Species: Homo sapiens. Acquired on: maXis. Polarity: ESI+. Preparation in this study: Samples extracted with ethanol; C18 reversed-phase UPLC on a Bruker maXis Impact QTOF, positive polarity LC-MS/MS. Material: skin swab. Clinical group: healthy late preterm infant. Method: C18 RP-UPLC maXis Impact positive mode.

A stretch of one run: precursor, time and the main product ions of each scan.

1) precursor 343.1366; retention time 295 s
156.0864 / 999 | 343.1341 / 477 | 163.0813 / 467 | 105.0366 / 429 | 157.0930 / 404 | 204.0518 / 250 | 141.0626 / 121 | 188.0782 / 121 | 123.0836 / 116 | 154.0711 / 114

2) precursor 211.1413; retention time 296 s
105.0375 / 999 | 149.0652 / 468 | 95.0518 / 164 | 77.0417 / 70 | 106.0397 / 59 | 150.0712 / 37 | 152.0700 / 37 | 79.0555 / 36

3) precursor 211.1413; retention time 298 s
105.0371 / 999 | 149.0647 / 534 | 95.0515 / 159 | 106.0394 / 78 | 77.0410 / 56 | 150.0650 / 54 | 79.0578 / 40 | 107.0869 / 35 | 123.0838 / 28

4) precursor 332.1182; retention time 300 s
149.0649 / 999 | 140.0188 / 339 | 105.0365 / 294 | 177.0358 / 193 | 150.0688 / 94 | 332.1160 / 63 | 139.1179 / 57 | 149.0325 / 40 | 155.1117 / 32 | 137.1035 / 25

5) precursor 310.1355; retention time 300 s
166.9625 / 999 | 116.0203 / 260 | 118.0361 / 225 | 71.0143 / 102 | 100.0247 / 97 | 184.9738 / 77 | 167.9667 / 57 | 168.9592 / 47 | 86.9919 / 29 | 105.0357 / 20

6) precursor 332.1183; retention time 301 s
149.0650 / 999 | 105.0369 / 259 | 140.0196 / 211 | 177.0354 / 177 | 150.0679 / 64 | 332.1172 / 39 | 195.0460 / 34 | 215.0301 / 33 | 107.0886 / 30 | 193.1294 / 30

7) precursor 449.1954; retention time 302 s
449.1938 / 999 | 333.1054 / 224 | 334.1095 / 35 | 233.0901 / 35 | 447.2906 / 34 | 447.2540 / 34 | 227.1400 / 27 | 259.1649 / 18 | 447.2110 / 15 | 95.0878 / 13

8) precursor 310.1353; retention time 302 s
166.9627 / 999 | 116.0196 / 293 | 118.0361 / 204 | 184.9728 / 128 | 71.0146 / 103 | 179.0098 / 63 | 100.0266 / 62 | 275.2188 / 60 | 121.1053 / 59 | 151.1162 / 52

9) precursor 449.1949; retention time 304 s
449.1923 / 999 | 333.1027 / 145 | 447.2559 / 87 | 229.0770 / 70 | 233.0871 / 66 | 334.1108 / 44 | 387.2182 / 32 | 163.0776 / 31 | 271.2128 / 29 | 191.1075 / 25

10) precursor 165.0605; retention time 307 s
121.0332 / 999 | 105.0445 / 274 | 165.0608 / 204 | 95.0516 / 145 | 106.0396 / 100 | 119.0051 / 58 | 93.0370 / 52 | 122.0299 / 52 | 111.0483 / 52

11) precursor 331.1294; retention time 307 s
149.0648 / 999 | 165.0606 / 855 | 121.0321 / 826 | 105.0363 / 227 | 150.0675 / 93 | 122.0360 / 81 | 166.0631 / 79 | 113.0638 / 69 | 106.0378 / 22 | 140.0194 / 21

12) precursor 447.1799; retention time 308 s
149.0648 / 999 | 149.0281 / 262 | 105.0366 / 159 | 327.1536 / 104 | 229.0762 / 101 | 150.0679 / 97 | 163.0819 / 86 | 333.1085 / 82 | 227.1363 / 60 | 215.0298 / 50

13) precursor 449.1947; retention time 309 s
449.1949 / 999 | 149.0652 / 574 | 149.0291 / 162 | 393.0994 / 160 | 337.0341 / 151 | 327.1516 / 131 | 229.0789 / 129 | 447.2887 / 98 | 447.2538 / 80 | 333.1056 / 70

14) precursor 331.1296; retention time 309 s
149.0647 / 999 | 165.0602 / 611 | 121.0318 / 556 | 105.0377 / 194 | 113.0633 / 160 | 150.0667 / 91 | 166.0642 / 64 | 122.0368 / 44 | 106.0403 / 22 | 197.0206 / 21

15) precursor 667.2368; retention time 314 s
353.1119 / 999 | 337.1168 / 728 | 609.2718 / 306 | 549.2476 / 185 | 227.1516 / 168 | 338.1199 / 135 | 354.1158 / 132 | 335.2292 / 102 | 335.1960 / 90 | 489.2232 / 89

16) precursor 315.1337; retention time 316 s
149.0635 / 999 | 105.0368 / 342 | 150.0673 / 120 | 106.0386 / 34 | 215.0311 / 29 | 125.1003 / 23 | 279.2052 / 20 | 123.0846 / 19 | 179.0092 / 18 | 261.1906 / 18

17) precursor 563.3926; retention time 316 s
563.3936 / 999 | 353.1102 / 93 | 561.3556 / 58 | 227.1355 / 38 | 233.0861 / 25 | 261.1175 / 18 | 337.1172 / 17 | 354.1112 / 17 | 415.2458 / 12 | 373.1968 / 11

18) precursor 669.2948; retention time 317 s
669.2924 / 999 | 609.2706 / 615 | 549.2473 / 294 | 227.1520 / 188 | 610.2739 / 178 | 489.2253 / 131 | 337.1181 / 101 | 169.1052 / 92 | 353.1116 / 89 | 429.2015 / 83

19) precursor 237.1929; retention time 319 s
105.0365 / 999 | 163.0808 / 302 | 95.0510 / 137 | 133.1053 / 70 | 105.0711 / 48 | 127.1186 / 48 | 81.0725 / 45 | 123.1221 / 42

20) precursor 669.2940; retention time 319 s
669.2917 / 999 | 609.2698 / 607 | 549.2467 / 278 | 610.2711 / 196 | 227.1512 / 184 | 337.1169 / 182 | 353.1109 / 161 | 489.2240 / 129 | 550.2497 / 99 | 169.1064 / 74

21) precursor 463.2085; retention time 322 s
463.2082 / 999 | 347.1233 / 146 | 243.0916 / 85 | 348.1240 / 34 | 461.2726 / 33 | 341.1694 / 33 | 227.1363 / 22 | 105.0364 / 22 | 235.1024 / 18 | 125.0972 / 18

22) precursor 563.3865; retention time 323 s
563.3870 / 999 | 561.3695 / 220 | 321.1306 / 205 | 321.2166 / 177 | 319.2013 / 143 | 237.0733 / 114 | 313.1052 / 100 | 269.1464 / 80 | 303.1197 / 65 | 219.0653 / 62

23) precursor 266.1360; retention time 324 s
219.0603 / 999 | 237.0723 / 950 | 146.9992 / 323 | 209.0039 / 322 | 128.9889 / 308 | 114.0091 / 295 | 201.0490 / 288 | 149.0533 / 287 | 140.0103 / 284 | 89.0254 / 250

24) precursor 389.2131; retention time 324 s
105.0721 / 999 | 140.0085 / 294 | 154.0054 / 224 | 121.0678 / 201 | 237.0734 / 176 | 321.1302 / 176 | 163.0118 / 138 | 219.0620 / 130 | 201.0499 / 108 | 307.0104 / 93

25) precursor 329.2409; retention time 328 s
149.0637 / 999 | 329.2392 / 778 | 105.0369 / 178 | 98.9874 / 115 | 265.2219 / 76 | 219.0594 / 72 | 237.0729 / 65 | 93.0724 / 61 | 215.0275 / 50 | 147.0478 / 49

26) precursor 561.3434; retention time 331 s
227.1339 / 999 | 189.1173 / 874 | 125.0987 / 569 | 373.2327 / 549 | 213.1170 / 467 | 171.1064 / 423 | 355.2214 / 408 | 543.3331 / 375 | 157.0921 / 336 | 401.2296 / 325

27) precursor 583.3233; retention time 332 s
337.1142 / 999 | 583.3231 / 721 | 338.1164 / 198 | 395.2177 / 126 | 581.3456 / 85 | 581.3160 / 68 | 269.1435 / 62 | 335.2347 / 59 | 267.1655 / 58 | 423.2096 / 43

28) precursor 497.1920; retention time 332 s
497.1913 / 999 | 261.1176 / 646 | 233.0843 / 88 | 269.1412 / 72 | 277.0789 / 71 | 381.1047 / 67 | 285.0705 / 56 | 494.2600 / 52 | 495.3250 / 51 | 495.2915 / 49

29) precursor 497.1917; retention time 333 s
497.1919 / 999 | 261.1157 / 381 | 277.0764 / 123 | 233.0850 / 72 | 262.1241 / 43 | 129.0549 / 41 | 285.0745 / 40 | 259.1099 / 39 | 283.1852 / 35 | 495.2785 / 34

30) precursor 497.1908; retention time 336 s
497.1916 / 999 | 261.1160 / 237 | 233.0849 / 141 | 381.1048 / 95 | 157.0883 / 34 | 285.0715 / 34 | 262.1211 / 30 | 215.0266 / 29 | 382.1090 / 27 | 277.0807 / 27

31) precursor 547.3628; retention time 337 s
337.1141 / 999 | 387.2480 / 437 | 125.0992 / 282 | 233.0852 / 252 | 171.1069 / 236 | 338.1185 / 234 | 545.3606 / 187 | 227.1340 / 161 | 245.1448 / 161 | 359.2497 / 157

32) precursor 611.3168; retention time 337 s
611.3185 / 999 | 423.2094 / 177 | 437.2254 / 117 | 211.0957 / 39 | 227.1369 / 36 | 424.2114 / 33 | 609.3242 / 32 | 438.2283 / 29 | 401.2277 / 27 | 365.1482 / 24

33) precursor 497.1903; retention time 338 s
497.1901 / 999 | 381.1038 / 213 | 233.0855 / 180 | 261.1153 / 85 | 382.1083 / 42 | 234.0872 / 22 | 305.1119 / 18 | 262.1224 / 12 | 215.0252 / 11 | 150.0665 / 11

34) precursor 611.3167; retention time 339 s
611.3203 / 999 | 423.2089 / 245 | 437.2232 / 117 | 365.1472 / 111 | 227.1315 / 79 | 609.3464 / 70 | 337.1088 / 63 | 267.1673 / 62 | 197.0829 / 53 | 424.2176 / 47

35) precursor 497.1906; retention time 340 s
497.1903 / 999 | 233.0848 / 279 | 381.1035 / 265 | 382.1090 / 69 | 261.1160 / 56 | 234.0879 / 43 | 277.0752 / 40 | 129.0551 / 15 | 305.1072 / 14 | 375.1506 / 11

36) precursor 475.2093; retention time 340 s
149.0620 / 999 | 105.0345 / 239 | 150.0669 / 150 | 257.1070 / 140 | 475.2148 / 136 | 261.1164 / 119 | 163.0809 / 105 | 415.1983 / 85 | 355.1802 / 74 | 361.1351 / 70

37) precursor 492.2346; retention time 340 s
149.0628 / 999 | 381.1035 / 366 | 233.0854 / 358 | 163.0791 / 268 | 277.0760 / 178 | 105.0359 / 154 | 149.0267 / 140 | 150.0650 / 137 | 489.3338 / 94 | 285.0710 / 66

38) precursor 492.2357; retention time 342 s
149.0641 / 999 | 163.0802 / 894 | 233.0858 / 564 | 381.0995 / 448 | 375.1488 / 329 | 149.0265 / 302 | 277.0691 / 277 | 105.0359 / 246 | 285.0728 / 225 | 489.3180 / 199

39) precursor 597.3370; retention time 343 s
597.3383 / 999 | 409.2289 / 227 | 595.3558 / 122 | 437.2254 / 113 | 410.2309 / 45 | 227.1346 / 44 | 189.1160 / 38 | 407.0653 / 38 | 387.2454 / 37 | 211.0962 / 24

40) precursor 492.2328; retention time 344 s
163.0796 / 999 | 277.0740 / 702 | 149.0641 / 608 | 149.0274 / 498 | 375.1490 / 308 | 233.0853 / 238 | 105.0334 / 218 | 129.0547 / 212 | 381.1072 / 187 | 489.2693 / 156

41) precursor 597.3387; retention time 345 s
597.3363 / 999 | 595.3552 / 416 | 409.2280 / 224 | 437.2208 / 129 | 387.2493 / 81 | 211.0965 / 80 | 410.2282 / 78 | 594.3766 / 75 | 227.1365 / 65 | 371.2184 / 50

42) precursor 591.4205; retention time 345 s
591.4200 / 999 | 589.4124 / 263 | 227.1348 / 256 | 381.1370 / 201 | 189.1158 / 149 | 337.1118 / 140 | 245.1437 / 106 | 387.2522 / 100 | 353.2146 / 84 | 371.2228 / 74

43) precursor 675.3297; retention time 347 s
437.2036 / 999 | 365.1434 / 381 | 438.2060 / 291 | 337.1097 / 190 | 641.2950 / 108 | 227.1355 / 94 | 366.1465 / 78 | 89.0617 / 73 | 177.1200 / 73 | 133.0908 / 54

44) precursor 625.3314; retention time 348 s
622.0415 / 999 | 625.3323 / 295 | 623.0435 / 272 | 540.0165 / 128 | 437.2248 / 71 | 477.9995 / 47 | 558.0265 / 41 | 476.0028 / 32 | 455.9961 / 22 | 211.0997 / 20

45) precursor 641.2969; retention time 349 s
641.2968 / 999 | 453.1906 / 770 | 227.1330 / 507 | 471.2014 / 364 | 263.0876 / 323 | 454.1913 / 205 | 415.1752 / 124 | 301.1048 / 113 | 639.3494 / 102 | 472.2045 / 91

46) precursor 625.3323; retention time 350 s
622.0411 / 999 | 623.0439 / 280 | 625.3325 / 143 | 540.0172 / 110 | 477.9994 / 46 | 558.0270 / 38 | 437.2269 / 34 | 476.0052 / 29 | 393.9779 / 25 | 541.0196 / 21

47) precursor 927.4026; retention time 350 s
927.4011 / 999 | 867.3787 / 243 | 868.3838 / 124 | 807.3608 / 77 | 808.3578 / 37 | 425.2451 / 34 | 365.2206 / 32 | 869.3818 / 28 | 747.3336 / 24 | 687.3169 / 16

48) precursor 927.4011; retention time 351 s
927.4009 / 999 | 867.3793 / 215 | 868.3821 / 118 | 807.3571 / 92 | 365.2187 / 49 | 869.3813 / 38 | 808.3560 / 33 | 425.2413 / 32 | 747.3301 / 32 | 687.3152 / 22

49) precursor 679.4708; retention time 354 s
679.4721 / 999 | 365.1437 / 259 | 337.1126 / 111 | 366.1483 / 75 | 677.4567 / 44 | 367.1606 / 40 | 338.1132 / 35 | 363.1309 / 27 | 335.2275 / 25 | 437.2053 / 23

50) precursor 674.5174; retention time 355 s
365.1445 / 999 | 337.1141 / 503 | 437.2024 / 416 | 363.1312 / 280 | 117.0918 / 260 | 335.2255 / 186 | 361.2005 / 169 | 381.1458 / 154 | 357.2086 / 152 | 365.2404 / 138

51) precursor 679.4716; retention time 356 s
679.4714 / 999 | 365.1425 / 348 | 337.1107 / 159 | 366.1487 / 85 | 677.4617 / 62 | 338.1189 / 33 | 367.2194 / 25 | 335.2262 / 24 | 369.1902 / 23 | 365.2027 / 20

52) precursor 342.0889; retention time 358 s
105.0350 / 999 | 149.0625 / 786 | 239.0046 / 272 | 283.0311 / 238 | 212.9884 / 202 | 150.9863 / 190 | 195.0149 / 124 | 168.9970 / 84 | 106.0383 / 78 | 150.0659 / 77

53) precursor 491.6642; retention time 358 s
334.1026 / 999 | 149.0622 / 515 | 105.0348 / 289 | 475.1151 / 278 | 371.0879 / 129 | 335.1054 / 123 | 215.0272 / 99 | 389.0982 / 90 | 285.0704 / 80 | 476.1189 / 76

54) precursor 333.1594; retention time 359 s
149.0622 / 999 | 105.0349 / 271 | 150.0658 / 107 | 215.0266 / 67 | 197.0159 / 46 | 106.0384 / 25 | 179.0047 / 22 | 160.9938 / 10

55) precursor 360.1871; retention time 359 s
149.0616 / 999 | 105.0349 / 363 | 121.0301 / 259 | 163.0786 / 162 | 150.0642 / 157 | 179.0748 / 114 | 180.0783 / 90 | 127.1148 / 57 | 106.0390 / 51 | 201.1533 / 49

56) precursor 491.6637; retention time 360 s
334.1021 / 999 | 149.0620 / 530 | 105.0346 / 284 | 475.1142 / 281 | 335.1047 / 120 | 371.0867 / 114 | 215.0266 / 94 | 389.0980 / 87 | 285.0697 / 87 | 476.1175 / 73

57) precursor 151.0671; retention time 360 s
105.0365 / 999 | 95.0502 / 347 | 77.0391 / 213 | 149.0617 / 196 | 106.0395 / 159 | 96.0535 / 39 | 78.0424 / 26 | 107.0412 / 11

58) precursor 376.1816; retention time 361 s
149.0618 / 999 | 105.0347 / 179 | 150.0653 / 108 | 106.0383 / 15

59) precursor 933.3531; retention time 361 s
619.2342 / 999 | 620.2371 / 343 | 621.2370 / 114 | 637.2442 / 113 | 469.0560 / 80 | 638.2479 / 33 | 622.2365 / 24 | 470.0604 / 19 | 451.0453 / 17 | 623.2296 / 15

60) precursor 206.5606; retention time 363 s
105.0363 / 999 | 197.0163 / 980 | 179.0052 / 549 | 160.9941 / 453 | 150.9833 / 359 | 95.0477 / 246 | 198.0203 / 137 | 77.0415 / 123 | 106.0370 / 89
